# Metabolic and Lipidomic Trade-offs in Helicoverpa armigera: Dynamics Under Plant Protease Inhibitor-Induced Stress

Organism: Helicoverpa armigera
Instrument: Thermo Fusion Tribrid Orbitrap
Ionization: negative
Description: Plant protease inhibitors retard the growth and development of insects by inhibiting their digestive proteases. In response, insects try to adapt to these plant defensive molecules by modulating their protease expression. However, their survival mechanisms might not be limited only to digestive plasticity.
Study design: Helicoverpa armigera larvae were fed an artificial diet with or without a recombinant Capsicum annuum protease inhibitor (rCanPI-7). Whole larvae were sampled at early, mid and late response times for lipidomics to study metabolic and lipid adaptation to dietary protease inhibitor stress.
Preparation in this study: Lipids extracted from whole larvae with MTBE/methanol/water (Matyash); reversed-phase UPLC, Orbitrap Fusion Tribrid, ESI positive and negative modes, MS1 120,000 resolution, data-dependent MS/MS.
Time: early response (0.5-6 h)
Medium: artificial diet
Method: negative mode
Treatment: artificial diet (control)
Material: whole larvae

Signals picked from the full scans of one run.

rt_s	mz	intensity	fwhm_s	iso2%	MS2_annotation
299	718.4168	2.9e5	16	10
299	795.2734	2.5e5	14	14
301	327.1266	3.7e5	16	3
301	554.3277	1.3e5	13	7
301	411.3225	1.2e5	16	-
303	449.3117	1.7e5	13	4
305	378.3010	1.1e5	12	-
306	497.2574	4.5e5	14	4
312	480.3091	5.8e5	16	4
315	623.3795	4.5e5	14	9
317	297.2431	5.1e5	23	-	C18H33O3-
321	585.3574	2.8e5	14	6
323	575.3285	1.7e5	14	30
331	582.8802	1.2e5	165	-
333	463.2884	1.1e5	14	-
337	514.8926	1.5e5	184	-
337	375.2747	1.3e5	32	-
339	656.8846	1.3e5	131	-
342	401.2903	9.0e5	21	3
342	392.3165	2.2e5	18	3
342	597.3277	1.1e5	16	-
344	513.3580	5.8e5	14	7
349	391.2617	1.4e6	23	31
351	452.9223	5.2e5	165	-
351	520.9096	3.7e5	168	-
351	621.4367	2.6e5	37	-
351	248.9602	2.6e5	166	2
351	378.9179	1.6e5	193	-
351	446.9053	1.4e5	193	-
351	310.9306	9.1e4	168	-
353	279.2326	1.4e6	18	2	C18H31O2-
353	379.1577	7.0e5	18	2
353	293.1755	6.4e5	39	1	C17H25O4-
353	384.9348	4.6e5	166	-
353	635.5252	2.6e5	12	10
353	424.1554	1.2e5	21	-
355	316.9474	4.5e5	165	3
355	658.3903	1.1e5	18	14
356	605.4418	2.7e5	53	-	C36H61O7-
358	464.3140	3.1e5	14	4	C23H47NO6P-
